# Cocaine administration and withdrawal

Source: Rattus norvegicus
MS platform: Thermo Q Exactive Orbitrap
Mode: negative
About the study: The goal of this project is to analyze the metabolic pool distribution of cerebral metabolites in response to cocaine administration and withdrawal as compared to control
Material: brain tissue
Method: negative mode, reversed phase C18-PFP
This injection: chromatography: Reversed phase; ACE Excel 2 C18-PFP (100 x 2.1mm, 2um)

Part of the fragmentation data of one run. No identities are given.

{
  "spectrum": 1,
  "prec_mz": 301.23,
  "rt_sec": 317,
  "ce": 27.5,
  "mz": [257.18,203.12],
  "intensity": [100,5]
}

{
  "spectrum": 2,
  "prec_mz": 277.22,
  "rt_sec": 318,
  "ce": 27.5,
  "mz": [233.18,259.21,179.05],
  "intensity": [100,26,5]
}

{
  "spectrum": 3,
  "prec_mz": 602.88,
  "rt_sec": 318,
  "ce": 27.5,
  "mz": [301.24,277.26,257.33,225.06,278.33],
  "intensity": [100,77,24,8,7]
}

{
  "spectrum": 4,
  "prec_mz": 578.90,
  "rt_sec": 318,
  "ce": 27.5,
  "mz": [277.27,301.14,253.30,278.32,257.18,257.97,302.20,578.78,203.20,254.37,279.37,255.24,521.55,520.17],
  "intensity": [100,58,48,29,29,19,9,8,5,5,5,4,4,4]
}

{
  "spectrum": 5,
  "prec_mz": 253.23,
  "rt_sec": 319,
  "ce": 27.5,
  "mz": [253.33,235.28,97.02],
  "intensity": [100,1,1]
}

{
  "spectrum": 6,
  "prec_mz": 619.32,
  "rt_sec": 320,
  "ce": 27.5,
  "mz": [303.24,439.19,315.11,241.04,304.29,440.25,259.23],
  "intensity": [100,72,46,31,18,10,9]
}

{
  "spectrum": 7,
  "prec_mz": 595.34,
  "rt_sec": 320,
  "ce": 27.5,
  "mz": [279.20,415.24,315.06,241.05,280.34,416.24,223.01],
  "intensity": [100,75,46,42,17,13,4]
}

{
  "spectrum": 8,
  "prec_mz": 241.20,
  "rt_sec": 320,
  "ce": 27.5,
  "mz": [241.20,223.11,224.34],
  "intensity": [100,12,5]
}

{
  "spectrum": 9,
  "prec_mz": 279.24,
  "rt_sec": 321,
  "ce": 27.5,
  "mz": [261.25,262.29,259.26],
  "intensity": [100,7,5]
}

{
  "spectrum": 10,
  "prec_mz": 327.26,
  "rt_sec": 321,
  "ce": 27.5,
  "mz": [283.18,191.09],
  "intensity": [100,9]
}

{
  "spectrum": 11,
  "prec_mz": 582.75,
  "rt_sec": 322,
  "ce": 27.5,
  "mz": [279.32,451.40],
  "intensity": [100,4]
}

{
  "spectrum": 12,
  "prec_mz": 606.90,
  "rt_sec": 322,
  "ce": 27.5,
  "mz": [303.14,279.22,304.30,259.29,280.22],
  "intensity": [100,54,25,16,9]
}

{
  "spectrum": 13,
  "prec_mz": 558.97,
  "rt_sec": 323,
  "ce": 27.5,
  "mz": [267.21,279.20,329.28,427.53,539.66,428.65,540.44,530.73,435.53,280.16,255.25,541.43,330.30,557.24,231.27,301.52,290.15,457.30,321.39,377.04,226.07,297.16],
  "intensity": [100,53,51,29,24,19,16,15,14,14,13,13,13,9,8,8,8,7,7,7,7,7]
}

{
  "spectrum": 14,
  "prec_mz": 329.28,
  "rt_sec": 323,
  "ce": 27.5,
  "mz": [285.28,231.21,311.26],
  "intensity": [100,7,5]
}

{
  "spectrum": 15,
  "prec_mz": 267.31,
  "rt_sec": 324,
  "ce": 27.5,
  "mz": [249.36,267.30,250.17,83.10],
  "intensity": [100,66,7,4]
}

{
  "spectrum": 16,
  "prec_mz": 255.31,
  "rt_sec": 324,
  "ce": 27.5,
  "mz": [255.22,237.24],
  "intensity": [100,7]
}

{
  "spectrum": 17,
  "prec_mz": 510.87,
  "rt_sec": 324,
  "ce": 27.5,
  "mz": [281.22,282.36,153.05,227.10],
  "intensity": [100,29,9,8]
}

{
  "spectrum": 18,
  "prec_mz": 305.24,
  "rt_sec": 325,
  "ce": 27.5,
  "mz": [261.32,287.17,285.28],
  "intensity": [100,35,4]
}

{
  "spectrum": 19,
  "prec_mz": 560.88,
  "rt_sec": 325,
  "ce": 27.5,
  "mz": [279.32,427.35,428.51,280.29,281.36,297.49,221.19,335.26,331.30,435.21,497.35,502.65,561.25,287.34,346.39],
  "intensity": [100,44,18,14,12,12,10,9,7,6,6,6,5,5,4]
}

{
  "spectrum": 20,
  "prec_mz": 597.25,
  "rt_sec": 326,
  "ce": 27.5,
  "mz": [281.24,417.19,315.08,241.02,282.38,418.32,223.00],
  "intensity": [100,65,43,34,16,12,4]
}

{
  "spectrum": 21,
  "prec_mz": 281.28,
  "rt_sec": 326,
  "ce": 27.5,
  "mz": [281.30,263.21,264.16],
  "intensity": [100,56,15]
}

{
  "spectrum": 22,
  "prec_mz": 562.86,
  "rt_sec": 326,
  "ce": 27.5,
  "mz": [281.04,561.16,506.07,519.48,545.76,283.04,460.40,456.30,500.59,503.99,430.53,294.12,562.60,489.60,282.40,443.46,284.46,421.29,366.31,447.06,534.48],
  "intensity": [100,75,68,55,54,50,49,47,39,35,34,29,26,23,21,21,20,16,14,11,9]
}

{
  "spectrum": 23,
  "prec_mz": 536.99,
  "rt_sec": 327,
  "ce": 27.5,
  "mz": [405.35,519.39,504.27,406.21,435.66,255.03,505.77,517.70,518.41,536.68,487.70,535.45,254.21,297.14,508.34,391.39,307.24,463.54,264.90,449.54],
  "intensity": [100,60,31,30,28,25,21,14,13,11,9,8,8,8,6,5,5,5,5,5]
}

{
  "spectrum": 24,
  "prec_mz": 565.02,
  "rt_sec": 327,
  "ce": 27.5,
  "mz": [281.40,282.20],
  "intensity": [100,69]
}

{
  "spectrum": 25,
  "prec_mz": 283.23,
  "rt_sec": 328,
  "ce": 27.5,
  "mz": [264.34,283.39,265.30,263.72,97.12],
  "intensity": [100,35,8,8,4]
}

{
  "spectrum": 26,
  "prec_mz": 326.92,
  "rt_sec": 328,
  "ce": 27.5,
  "mz": [283.23,182.96,184.00,185.04,281.31,309.28,255.27,282.31,191.12,312.11,239.99],
  "intensity": [100,39,29,27,23,21,12,10,9,6,4]
}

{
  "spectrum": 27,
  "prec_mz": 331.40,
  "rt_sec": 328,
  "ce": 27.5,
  "mz": [287.29,313.28,233.19,288.29,314.37],
  "intensity": [100,28,15,12,6]
}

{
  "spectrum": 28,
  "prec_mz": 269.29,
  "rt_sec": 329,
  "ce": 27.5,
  "mz": [269.22,251.39],
  "intensity": [100,39]
}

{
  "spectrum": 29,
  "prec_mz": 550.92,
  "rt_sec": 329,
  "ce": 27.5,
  "mz": [281.24,532.38,267.31,506.07,479.41,478.37,417.50,521.35,462.37,237.89,254.29,419.25,353.40,246.09,465.12,548.49,531.64],
  "intensity": [100,39,31,30,27,22,15,12,12,12,9,9,9,8,6,5,5]
}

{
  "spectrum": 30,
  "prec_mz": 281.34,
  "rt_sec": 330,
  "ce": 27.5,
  "mz": [263.21,281.24,264.22],
  "intensity": [100,49,16]
}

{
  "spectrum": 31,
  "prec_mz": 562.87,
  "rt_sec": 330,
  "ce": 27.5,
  "mz": [269.27,429.39,427.40,428.42,430.34,280.19,501.47,270.19,279.10,543.45,281.39,325.46,502.44,517.48,499.74,282.46,545.56],
  "intensity": [100,53,24,22,16,11,10,9,8,7,7,7,6,5,5,5,4]
}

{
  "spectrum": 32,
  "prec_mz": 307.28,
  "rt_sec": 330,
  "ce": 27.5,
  "mz": [289.19,290.28,287.29,271.34],
  "intensity": [100,13,8,6]
}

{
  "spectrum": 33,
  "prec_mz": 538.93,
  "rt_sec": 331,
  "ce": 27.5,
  "mz": [450.35,405.29,255.38,521.36,538.53,480.60,507.41,492.57,519.34,321.17,479.37,493.51,522.44,497.35,481.52,384.40,449.19,498.07,397.52,385.13,284.94,458.47],
  "intensity": [100,56,48,40,36,30,23,23,21,17,15,14,13,12,12,12,11,11,10,10,10,10]
}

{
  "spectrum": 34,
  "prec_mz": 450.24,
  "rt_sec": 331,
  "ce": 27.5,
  "mz": [253.19,254.23],
  "intensity": [100,13]
}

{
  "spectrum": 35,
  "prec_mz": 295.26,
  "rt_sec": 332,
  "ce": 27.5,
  "mz": [277.21,295.37,278.12,177.07],
  "intensity": [100,22,22,18]
}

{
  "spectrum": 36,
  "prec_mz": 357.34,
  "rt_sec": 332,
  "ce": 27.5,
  "mz": [313.29,259.27,314.35,279.22,339.26],
  "intensity": [100,11,9,8,7]
}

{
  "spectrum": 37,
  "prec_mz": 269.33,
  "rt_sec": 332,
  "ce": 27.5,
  "mz": [269.21,251.17,196.10,238.55,252.26,212.19,240.32,191.24,184.20,224.38],
  "intensity": [100,27,6,4,4,3,2,1,1,1]
}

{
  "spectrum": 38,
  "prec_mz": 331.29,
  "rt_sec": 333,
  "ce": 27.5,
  "mz": [313.37,314.31,331.25],
  "intensity": [100,20,5]
}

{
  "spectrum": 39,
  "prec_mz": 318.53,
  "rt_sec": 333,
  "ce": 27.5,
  "mz": [298.53,297.90,318.58,302.19,299.35,273.32],
  "intensity": [100,29,19,12,10,5]
}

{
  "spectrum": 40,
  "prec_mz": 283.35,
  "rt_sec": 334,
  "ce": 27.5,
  "mz": [265.38,283.26],
  "intensity": [100,83]
}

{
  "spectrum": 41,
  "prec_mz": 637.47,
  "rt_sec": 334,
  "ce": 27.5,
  "mz": [318.50,295.35,505.41,506.51,317.71,296.27,319.52,588.75,331.64],
  "intensity": [100,71,41,19,18,15,14,6,5]
}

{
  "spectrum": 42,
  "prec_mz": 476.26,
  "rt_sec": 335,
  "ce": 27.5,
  "mz": [279.18],
  "intensity": [100]
}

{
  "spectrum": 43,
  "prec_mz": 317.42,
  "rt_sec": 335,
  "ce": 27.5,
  "mz": [298.26,297.24,298.87],
  "intensity": [100,37,12]
}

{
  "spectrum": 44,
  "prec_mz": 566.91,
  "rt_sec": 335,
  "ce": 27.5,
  "mz": [549.57,538.41,523.03,313.37,321.12,566.61,523.92,311.37,330.39,507.50,510.45,466.14,309.26,293.26,550.51,548.25,292.45,537.15,477.36,552.09,166.99],
  "intensity": [100,58,56,41,33,28,21,21,19,16,16,14,11,10,10,9,9,8,8,7,7]
}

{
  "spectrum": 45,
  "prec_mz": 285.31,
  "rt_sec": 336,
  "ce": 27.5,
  "mz": [266.34,285.23,267.17],
  "intensity": [100,11,10]
}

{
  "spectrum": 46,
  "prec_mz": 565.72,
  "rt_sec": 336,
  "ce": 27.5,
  "mz": [536.46,357.23,346.30,475.10,548.34,535.16,368.30,522.83,313.55,533.36,281.27,254.30,524.92,335.26,549.42,521.57,327.87,496.05,440.26],
  "intensity": [100,95,73,72,71,53,52,48,43,32,30,25,24,22,18,15,13,12,10]
}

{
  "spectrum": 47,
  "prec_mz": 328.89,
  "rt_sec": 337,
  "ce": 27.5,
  "mz": [311.34,285.31,310.38,309.30],
  "intensity": [100,56,7,6]
}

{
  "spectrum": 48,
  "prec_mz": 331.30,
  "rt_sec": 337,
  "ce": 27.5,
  "mz": [313.25,314.33,331.30],
  "intensity": [100,22,5]
}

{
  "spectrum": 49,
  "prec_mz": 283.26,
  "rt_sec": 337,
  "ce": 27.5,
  "mz": [283.30,265.22,266.25],
  "intensity": [100,62,12]
}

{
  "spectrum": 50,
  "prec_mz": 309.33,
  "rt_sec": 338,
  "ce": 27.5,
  "mz": [291.33,309.31,292.29,191.27,294.96,264.96,141.21,234.79,293.40],
  "intensity": [100,65,48,29,14,10,6,4,4]
}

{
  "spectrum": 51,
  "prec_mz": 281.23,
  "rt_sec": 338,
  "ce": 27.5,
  "mz": [263.34,281.34,262.36,264.25,237.48,149.01],
  "intensity": [100,65,30,15,8,4]
}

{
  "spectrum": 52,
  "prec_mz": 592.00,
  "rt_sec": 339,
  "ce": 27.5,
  "mz": [325.39,548.92,431.16,311.16,309.27,516.16,573.37,499.30,547.81,559.56,500.32,491.29,326.45,529.33,536.35,560.61,575.14,576.13,281.07,293.22,279.42,283.03],
  "intensity": [100,31,30,28,22,21,20,20,18,13,13,12,12,10,10,9,8,8,7,7,7,7]
}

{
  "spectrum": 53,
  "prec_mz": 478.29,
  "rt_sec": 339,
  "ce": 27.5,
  "mz": [281.21],
  "intensity": [100]
}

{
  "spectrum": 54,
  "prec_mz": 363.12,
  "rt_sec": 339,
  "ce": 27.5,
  "mz": [271.21,289.19],
  "intensity": [100,41]
}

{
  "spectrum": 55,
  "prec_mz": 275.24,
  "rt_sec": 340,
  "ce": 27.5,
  "mz": [231.19,177.18,257.15],
  "intensity": [100,14,10]
}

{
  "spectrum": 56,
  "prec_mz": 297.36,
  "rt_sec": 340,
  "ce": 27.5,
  "mz": [279.22,297.28,280.24,281.14,183.06,203.22,239.33],
  "intensity": [100,31,24,7,4,4,4]
}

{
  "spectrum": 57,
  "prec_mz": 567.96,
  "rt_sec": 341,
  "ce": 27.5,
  "mz": [407.24],
  "intensity": [100]
}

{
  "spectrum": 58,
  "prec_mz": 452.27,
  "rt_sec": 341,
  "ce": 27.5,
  "mz": [255.17,256.34],
  "intensity": [100,8]
}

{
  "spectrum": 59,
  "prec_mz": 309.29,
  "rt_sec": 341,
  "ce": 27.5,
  "mz": [291.30,292.31,309.58,216.99,235.14],
  "intensity": [100,25,6,6,5]
}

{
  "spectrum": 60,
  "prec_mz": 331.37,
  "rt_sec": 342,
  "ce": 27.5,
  "mz": [313.32,314.27,331.23],
  "intensity": [100,22,5]
}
